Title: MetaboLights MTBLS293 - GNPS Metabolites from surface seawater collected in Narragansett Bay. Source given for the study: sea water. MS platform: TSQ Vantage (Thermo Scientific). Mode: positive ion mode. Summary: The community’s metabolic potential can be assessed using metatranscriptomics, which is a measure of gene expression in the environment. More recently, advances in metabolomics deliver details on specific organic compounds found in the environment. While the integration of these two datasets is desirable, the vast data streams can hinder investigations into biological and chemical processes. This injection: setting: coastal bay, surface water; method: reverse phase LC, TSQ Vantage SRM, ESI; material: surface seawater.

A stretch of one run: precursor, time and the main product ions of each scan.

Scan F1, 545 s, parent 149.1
m/e | Abund
59.0 | 18
72.9 | 99
89.0 | 3
92.9 | 8
103.0 | 49
104.0 | 3
107.0 | 4
108.1 | 7
117.0 | 59
121.1 | 8
122.0 | 3
127.9 | 38
128.4 | 79
131.1 | 78
137.2 | 100
139.9 | 3
149.0 | 88

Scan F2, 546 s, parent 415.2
m/e | Abund
133.0 | 100
177.0 | 92
221.1 | 20
223.3 | 10
239.2 | 8
265.1 | 11
283.1 | 15
301.2 | 8
302.3 | 5
308.6 | 7
309.1 | 18
327.1 | 32
352.9 | 4
369.1 | 11
371.2 | 36
373.8 | 6
379.1 | 5
397.1 | 42

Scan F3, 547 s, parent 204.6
m/e | Abund
123.1 | 13
126.1 | 10
135.1 | 9
148.0 | 15
158.1 | 19
159.0 | 37
162.1 | 22
163.0 | 27
164.1 | 19
168.1 | 12
175.0 | 13
175.8 | 20
183.7 | 72
186.1 | 13
187.1 | 100
187.9 | 10
204.2 | 37
204.9 | 10

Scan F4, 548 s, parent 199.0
m/e | Abund
68.9 | 28
71.0 | 13
78.9 | 13
80.9 | 26
82.9 | 62
86.0 | 17
93.1 | 27
95.0 | 26
97.0 | 60
99.9 | 19
106.9 | 30
111.0 | 30
114.0 | 20
121.0 | 32
157.9 | 82
163.2 | 15
181.0 | 23
199.2 | 100

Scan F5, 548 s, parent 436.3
m/e | Abund
261.5 | 2
323.2 | 3
365.0 | 2
369.2 | 3
390.4 | 2
391.1 | 20
392.0 | 100
393.2 | 10
419.1 | 7
420.4 | 4
428.2 | 2

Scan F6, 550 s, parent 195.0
m/e | Abund
57.8 | 4
88.9 | 5
133.0 | 4
135.0 | 16
138.0 | 7
139.0 | 2
153.0 | 4
153.8 | 100
177.1 | 12
195.1 | 8

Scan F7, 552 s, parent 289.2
m/e | Abund
107.2 | 8
144.9 | 15
156.0 | 6
159.0 | 5
170.9 | 7
190.7 | 6
195.0 | 5
217.0 | 11
228.2 | 7
231.0 | 9
233.1 | 12
243.0 | 38
244.1 | 8
247.8 | 100
261.2 | 7
268.2 | 9
271.1 | 25
289.3 | 16

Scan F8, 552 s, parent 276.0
m/e | Abund
97.0 | 2
176.3 | 3
196.1 | 3
197.2 | 3
212.9 | 3
215.0 | 6
218.1 | 2
223.1 | 2
230.0 | 4
231.2 | 6
232.0 | 11
234.4 | 10
235.0 | 100
241.1 | 5
247.8 | 3
257.1 | 12
258.1 | 49
259.1 | 13

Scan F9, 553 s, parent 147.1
m/e | Abund
55.0 | 8
72.9 | 22
90.9 | 9
93.1 | 18
95.2 | 26
97.0 | 9
104.1 | 14
105.0 | 18
105.9 | 41
111.1 | 19
118.9 | 20
119.4 | 16
125.9 | 39
126.5 | 100
129.1 | 24
135.4 | 51
138.1 | 27
147.0 | 48

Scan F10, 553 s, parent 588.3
m/e | Abund
229.1 | 9
373.2 | 14
390.7 | 16
391.3 | 7
451.1 | 6
462.3 | 4
471.2 | 8
473.3 | 10
524.5 | 5
534.9 | 22
535.5 | 13
553.0 | 100
556.3 | 4
569.3 | 4
570.1 | 18

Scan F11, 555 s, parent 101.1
m/e | Abund
57.1 | 2
59.0 | 31
59.9 | 100
68.8 | 9
73.1 | 5
80.5 | 3
83.0 | 22
91.3 | 11
92.1 | 9

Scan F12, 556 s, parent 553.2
m/e | Abund
229.2 | 46
326.2 | 3
330.9 | 3
355.2 | 55
365.3 | 6
373.3 | 26
390.5 | 8
411.1 | 7
422.0 | 16
489.1 | 19
499.4 | 6
515.0 | 11
515.8 | 22
517.2 | 17
529.9 | 7
532.5 | 13
535.2 | 100
543.9 | 23

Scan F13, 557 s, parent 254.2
m/e | Abund
93.9 | 5
103.2 | 8
153.0 | 4
176.3 | 12
191.0 | 9
198.3 | 8
204.5 | 9
208.2 | 24
213.0 | 38
218.1 | 26
218.9 | 5
222.8 | 5
224.2 | 9
225.9 | 28
227.0 | 4
236.2 | 28
237.2 | 100
254.3 | 32

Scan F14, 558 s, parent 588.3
m/e | Abund
230.3 | 8
288.1 | 3
310.2 | 4
368.0 | 4
392.0 | 44
458.1 | 12
469.5 | 4
517.0 | 3
536.1 | 43
543.0 | 21
544.0 | 3
553.8 | 100
554.5 | 11
571.2 | 6

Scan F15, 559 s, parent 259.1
m/e | Abund
131.1 | 5
146.9 | 18
161.1 | 4
165.0 | 22
176.9 | 5
183.0 | 8
185.1 | 4
201.2 | 9
212.9 | 28
213.4 | 7
214.1 | 7
217.0 | 12
218.0 | 72
228.9 | 13
235.9 | 9
240.2 | 5
241.2 | 28
259.1 | 100

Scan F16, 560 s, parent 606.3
m/e | Abund
184.0 | 34
249.1 | 19
379.2 | 15
422.2 | 5
465.4 | 100
478.3 | 67
505.1 | 26
516.3 | 28
562.0 | 27
570.7 | 64
588.2 | 57
590.3 | 33

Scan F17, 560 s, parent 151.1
m/e | Abund
88.9 | 74
93.2 | 3
105.1 | 2
107.1 | 20
108.0 | 2
109.0 | 5
109.9 | 75
122.9 | 8
128.0 | 4
129.4 | 10
130.1 | 100
133.0 | 51
134.0 | 5
138.4 | 4
139.0 | 32
151.0 | 6

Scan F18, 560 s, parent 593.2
m/e | Abund
260.4 | 3
269.3 | 5
347.2 | 3
421.2 | 9
422.4 | 4
431.2 | 100
432.4 | 20
519.5 | 2
557.0 | 5
575.2 | 6
576.5 | 11
583.3 | 16

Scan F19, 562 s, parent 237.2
m/e | Abund
101.0 | 13
102.9 | 68
116.9 | 59
120.9 | 19
151.1 | 10
160.9 | 71
163.0 | 5
175.0 | 66
177.2 | 8
179.0 | 30
191.0 | 14
193.1 | 6
195.7 | 18
196.2 | 7
204.9 | 5
219.0 | 100
219.9 | 8
237.1 | 21

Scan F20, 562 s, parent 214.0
m/e | Abund
88.1 | 15
96.8 | 7
131.1 | 13
137.1 | 15
141.0 | 27
158.0 | 33
163.1 | 31
166.9 | 8
168.1 | 41
169.0 | 21
170.9 | 25
172.9 | 100
195.2 | 14
196.0 | 47
197.1 | 11
201.0 | 9
202.3 | 13
214.2 | 10

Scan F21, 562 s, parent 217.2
m/e | Abund
73.0 | 37
98.9 | 12
107.0 | 16
127.1 | 30
143.1 | 9
145.2 | 15
154.9 | 25
157.2 | 13
170.9 | 45
172.1 | 10
173.0 | 30
175.2 | 47
175.9 | 100
189.2 | 9
199.0 | 78
200.0 | 22
205.1 | 17
217.1 | 51

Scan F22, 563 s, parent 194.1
m/e | Abund
57.9 | 11
100.0 | 5
135.0 | 19
138.1 | 3
149.0 | 2
152.0 | 5
152.9 | 100
166.0 | 3
170.9 | 6
176.1 | 4
177.0 | 3
181.7 | 4
194.0 | 10

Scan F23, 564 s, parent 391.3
m/e | Abund
132.2 | 15
149.1 | 72
150.0 | 33
151.1 | 100
168.9 | 38
200.2 | 23
261.8 | 90
262.3 | 72
276.3 | 24
279.9 | 53
281.1 | 47
295.1 | 15
298.3 | 18
313.0 | 14
365.6 | 16
375.1 | 29
376.2 | 28
387.3 | 50

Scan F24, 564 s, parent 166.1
m/e | Abund
83.1 | 16
84.1 | 5
90.1 | 6
103.9 | 7
106.9 | 13
110.1 | 8
120.1 | 71
124.1 | 46
125.0 | 41
135.0 | 5
136.0 | 16
138.0 | 8
145.0 | 22
145.5 | 11
148.0 | 68
149.0 | 100
154.3 | 45
166.1 | 59

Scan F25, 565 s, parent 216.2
m/e | Abund
96.1 | 3
98.8 | 3
136.2 | 3
143.0 | 4
149.0 | 3
150.0 | 3
156.2 | 9
157.0 | 11
159.1 | 7
170.0 | 6
171.0 | 47
173.2 | 3
174.8 | 75
179.9 | 7
195.3 | 6
197.9 | 100
199.1 | 96
216.0 | 29

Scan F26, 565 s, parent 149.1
m/e | Abund
55.1 | 2
59.0 | 9
73.0 | 38
81.1 | 6
103.2 | 5
104.1 | 5
107.0 | 5
107.9 | 5
109.0 | 1
117.1 | 18
121.1 | 9
128.4 | 35
131.0 | 34
131.7 | 2
133.0 | 9
137.6 | 7
139.9 | 4
148.9 | 100

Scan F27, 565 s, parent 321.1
m/e | Abund
100.1 | 11
112.9 | 5
148.9 | 16
156.0 | 100
157.2 | 6
190.0 | 6
203.2 | 16
208.9 | 8
261.2 | 21
262.1 | 15
266.3 | 9
275.1 | 31
279.8 | 28
285.0 | 62
300.6 | 43
303.2 | 54
312.1 | 24
321.0 | 6

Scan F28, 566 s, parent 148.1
m/e | Abund
58.0 | 10
88.2 | 8
98.0 | 8
107.1 | 6
118.6 | 18
120.0 | 21
121.2 | 12
127.0 | 100
127.5 | 62
130.0 | 3
136.0 | 89
136.8 | 39
139.2 | 64
148.1 | 97

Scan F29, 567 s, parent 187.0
m/e | Abund
87.9 | 8
96.9 | 22
114.9 | 37
124.8 | 25
130.0 | 5
135.9 | 4
137.2 | 4
141.0 | 5
142.9 | 31
145.1 | 3
145.9 | 100
155.0 | 5
164.0 | 8
168.1 | 4
169.1 | 8
169.8 | 3
175.4 | 3
187.1 | 5

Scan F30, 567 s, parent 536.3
m/e | Abund
201.0 | 12
227.1 | 7
279.2 | 6
289.3 | 18
307.3 | 11
353.2 | 12
382.4 | 10
395.1 | 14
405.1 | 7
424.0 | 22
465.3 | 21
479.4 | 8
482.7 | 27
483.3 | 100
490.1 | 10
494.7 | 8
518.5 | 24
519.2 | 15

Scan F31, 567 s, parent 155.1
m/e | Abund
58.0 | 3
72.9 | 51
85.9 | 9
95.1 | 4
98.9 | 6
109.1 | 20
110.8 | 8
113.0 | 4
113.8 | 34
119.1 | 4
127.2 | 8
128.0 | 16
133.9 | 19
134.4 | 29
136.9 | 65
143.2 | 4
151.3 | 5
155.1 | 100

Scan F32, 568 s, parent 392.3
m/e | Abund
148.9 | 100
149.9 | 48
166.9 | 30
168.0 | 8
260.2 | 3
260.9 | 8
261.6 | 8
278.5 | 2
279.0 | 20
280.0 | 31
324.9 | 2
332.8 | 2
347.4 | 2
374.2 | 4

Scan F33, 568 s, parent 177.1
m/e | Abund
101.0 | 49
121.0 | 4
130.9 | 25
133.2 | 9
134.9 | 4
135.8 | 31
148.9 | 100
150.9 | 4
154.4 | 11
156.1 | 4
159.0 | 8
160.1 | 5
162.2 | 5
168.0 | 85
177.1 | 5

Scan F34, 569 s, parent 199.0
m/e | Abund
66.9 | 13
68.9 | 32
78.9 | 14
80.9 | 25
82.9 | 49
93.0 | 24
94.9 | 32
97.0 | 61
100.0 | 20
107.0 | 27
111.1 | 19
114.1 | 22
121.0 | 31
125.0 | 15
128.0 | 23
157.9 | 53
181.1 | 22
199.2 | 100

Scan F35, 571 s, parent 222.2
m/e | Abund
90.9 | 15
92.8 | 6
119.0 | 33
157.9 | 11
163.1 | 76
172.9 | 16
176.1 | 8
177.9 | 47
180.1 | 20
181.0 | 100
187.1 | 21
199.5 | 9
201.7 | 8
204.1 | 54
205.0 | 16
207.1 | 27
212.9 | 16
222.1 | 89

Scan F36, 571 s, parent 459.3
m/e | Abund
133.1 | 58
175.0 | 7
177.0 | 100
178.9 | 7
219.2 | 10
221.1 | 68
265.1 | 62
283.1 | 14
292.9 | 6
309.2 | 13
327.2 | 39
341.5 | 10
353.1 | 65
371.1 | 85
415.2 | 81
440.5 | 7
441.2 | 16
442.2 | 9

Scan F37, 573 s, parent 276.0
m/e | Abund
114.1 | 4
167.1 | 4
197.0 | 3
217.8 | 5
230.2 | 3
234.1 | 7
235.0 | 100
244.2 | 2
252.9 | 4
257.2 | 10
258.1 | 16
259.2 | 7

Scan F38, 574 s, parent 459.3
m/e | Abund
133.1 | 47
176.5 | 27
177.1 | 72
178.2 | 26
221.3 | 16
265.0 | 21
281.2 | 10
283.2 | 24
309.1 | 24
327.0 | 28
353.2 | 40
371.3 | 40
406.3 | 23
415.3 | 100
425.3 | 14
441.4 | 18
442.3 | 36
443.2 | 14

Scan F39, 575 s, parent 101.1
m/e | Abund
58.9 | 77
60.0 | 100
83.1 | 23
101.0 | 7

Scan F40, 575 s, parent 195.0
m/e | Abund
57.9 | 4
88.9 | 13
133.0 | 11
134.9 | 19
138.1 | 6
149.1 | 4
152.9 | 4
153.9 | 100
171.7 | 3
177.0 | 18
195.1 | 10

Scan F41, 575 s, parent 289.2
m/e | Abund
101.0 | 5
143.2 | 3
145.2 | 16
158.9 | 5
185.0 | 5
216.5 | 4
226.2 | 5
242.6 | 9
243.2 | 13
244.3 | 6
246.7 | 6
247.9 | 100
248.9 | 4
253.2 | 9
261.1 | 5
266.0 | 14
271.0 | 21
272.1 | 20

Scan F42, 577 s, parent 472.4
m/e | Abund
224.8 | 3
242.9 | 48
269.2 | 4
341.3 | 4
357.0 | 15
368.7 | 25
390.8 | 12
396.8 | 5
407.9 | 18
427.1 | 100
427.8 | 4
429.5 | 12
441.7 | 12
453.9 | 33
455.1 | 83

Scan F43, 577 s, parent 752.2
m/e | Abund
223.9 | 3
305.1 | 13
366.2 | 4
386.1 | 57
435.1 | 8
467.1 | 41
488.4 | 100
523.0 | 6
569.2 | 25
569.9 | 36
578.7 | 10
588.5 | 4
650.2 | 33
652.2 | 3
667.6 | 2
671.2 | 47
691.8 | 8
734.2 | 15

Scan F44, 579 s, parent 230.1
m/e | Abund
83.1 | 5
90.8 | 6
107.0 | 26
124.0 | 15
151.1 | 9
151.9 | 9
153.2 | 4
170.3 | 6
175.3 | 5
186.1 | 7
187.9 | 5
188.9 | 12
189.6 | 10
202.2 | 5
209.5 | 11
211.9 | 28
213.0 | 100
230.2 | 34

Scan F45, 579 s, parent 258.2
m/e | Abund
108.9 | 16
125.3 | 10
152.2 | 34
171.2 | 12
185.1 | 24
194.4 | 42
198.2 | 16
212.8 | 10
213.5 | 36
216.7 | 50
217.2 | 45
221.6 | 23
223.0 | 14
230.2 | 24
240.1 | 69
241.2 | 100
243.2 | 15
258.2 | 10

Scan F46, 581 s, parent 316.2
m/e | Abund
123.0 | 37
150.1 | 100
175.0 | 32
179.2 | 32
187.0 | 33
202.9 | 35
205.2 | 30
213.2 | 54
215.2 | 30
217.0 | 36
229.0 | 83
231.2 | 79
269.1 | 80
270.1 | 72
288.3 | 33
298.2 | 85
299.1 | 53
316.3 | 79

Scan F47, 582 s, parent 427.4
m/e | Abund
125.2 | 3
128.9 | 14
140.9 | 3
149.1 | 6
177.0 | 3
251.1 | 8
268.0 | 3
269.1 | 100
287.0 | 46
301.2 | 9
338.4 | 5
352.8 | 4
371.0 | 3
380.7 | 2
385.2 | 12
391.1 | 7
408.9 | 6
421.4 | 15

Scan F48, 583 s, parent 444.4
m/e | Abund
190.1 | 5
235.2 | 12
250.2 | 6
261.2 | 8
277.1 | 12
304.1 | 7
322.9 | 9
331.7 | 10
334.3 | 9
337.4 | 5
364.3 | 10
372.3 | 5
385.1 | 11
389.1 | 10
402.7 | 11
409.1 | 16
425.7 | 19
427.2 | 100

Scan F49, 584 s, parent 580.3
m/e | Abund
351.2 | 13
415.3 | 14
439.1 | 7
447.0 | 7
449.3 | 10
459.6 | 11
468.4 | 8
488.4 | 14
498.2 | 5
509.2 | 11
519.4 | 6
524.1 | 13
527.1 | 100
544.2 | 29
561.8 | 20
562.4 | 14
563.1 | 8
570.9 | 8

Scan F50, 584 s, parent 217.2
m/e | Abund
73.1 | 14
127.0 | 37
129.0 | 10
145.1 | 24
155.1 | 24
156.1 | 21
171.0 | 29
172.2 | 39
173.2 | 45
174.9 | 30
175.9 | 100
182.2 | 20
194.1 | 17
196.1 | 35
199.0 | 59
200.1 | 13
208.0 | 11
217.1 | 90

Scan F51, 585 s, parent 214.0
m/e | Abund
88.1 | 5
96.0 | 7
105.0 | 4
135.0 | 4
152.0 | 4
158.0 | 48
163.2 | 9
166.4 | 10
168.1 | 11
170.0 | 10
171.1 | 17
172.2 | 6
172.9 | 100
186.9 | 5
193.0 | 5
194.9 | 10
196.0 | 26
214.1 | 20

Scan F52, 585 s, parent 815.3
m/e | Abund
443.3 | 42
587.4 | 46
683.0 | 7
797.4 | 100
815.4 | 63

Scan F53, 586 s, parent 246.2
m/e | Abund
116.9 | 6
136.0 | 8
143.2 | 6
170.1 | 7
183.0 | 11
193.2 | 28
201.0 | 25
203.2 | 9
204.3 | 8
204.9 | 49
209.8 | 14
211.0 | 21
219.0 | 12
228.3 | 42
228.9 | 100
229.5 | 14
230.7 | 7
246.1 | 35

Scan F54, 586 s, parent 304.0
m/e | Abund
97.2 | 5
135.2 | 6
163.5 | 18
179.0 | 6
204.9 | 6
219.0 | 9
225.1 | 7
240.2 | 5
246.2 | 7
257.6 | 23
260.4 | 8
262.9 | 100
263.8 | 9
267.2 | 6
280.8 | 15
286.1 | 47
287.0 | 23
304.2 | 29

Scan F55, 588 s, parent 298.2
m/e | Abund
105.9 | 2
132.2 | 3
135.9 | 3
139.9 | 3
168.0 | 3
195.1 | 2
197.3 | 6
220.2 | 3
253.1 | 8
254.1 | 8
257.1 | 39
261.3 | 7
263.0 | 2
274.8 | 3
280.1 | 31
281.0 | 100
289.4 | 5
298.3 | 9

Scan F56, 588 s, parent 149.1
m/e | Abund
58.9 | 2
73.1 | 22
81.0 | 3
89.1 | 2
104.1 | 3
106.0 | 2
107.0 | 6
111.7 | 5
117.0 | 16
120.9 | 16
127.4 | 2
128.0 | 19
128.7 | 11
131.1 | 31
131.7 | 4
136.7 | 6
140.1 | 3
149.0 | 100

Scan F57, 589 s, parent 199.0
m/e | Abund
68.9 | 27
79.0 | 12
80.9 | 30
83.0 | 59
86.0 | 11
92.9 | 24
95.0 | 21
97.0 | 63
99.9 | 25
107.0 | 34
111.0 | 31
114.1 | 16
121.0 | 28
125.1 | 16
128.1 | 18
157.9 | 91
181.1 | 18
199.1 | 100

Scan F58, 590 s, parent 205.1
m/e | Abund
73.0 | 7
99.0 | 7
114.9 | 13
118.2 | 25
121.0 | 8
137.2 | 5
149.0 | 14
158.9 | 56
160.0 | 3
163.0 | 45
164.2 | 16
177.0 | 10
184.5 | 28
187.1 | 100
188.2 | 23
196.7 | 10
205.0 | 81

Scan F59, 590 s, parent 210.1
m/e | Abund
82.9 | 6
128.2 | 7
150.1 | 12
150.9 | 16
154.0 | 35
165.1 | 6
167.1 | 19
167.9 | 11
168.9 | 100
173.9 | 35
188.0 | 12
189.2 | 10
192.1 | 40
193.1 | 29
194.1 | 10
198.6 | 11
201.0 | 9
210.3 | 39

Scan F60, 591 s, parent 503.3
m/e | Abund
175.1 | 32
177.0 | 100
218.9 | 15
221.2 | 58
265.0 | 62
283.1 | 18
309.0 | 54
327.1 | 24
353.3 | 22
355.5 | 15
370.9 | 32
397.2 | 36
415.2 | 99
458.0 | 14
459.0 | 45
460.2 | 13
467.1 | 32
485.1 | 32
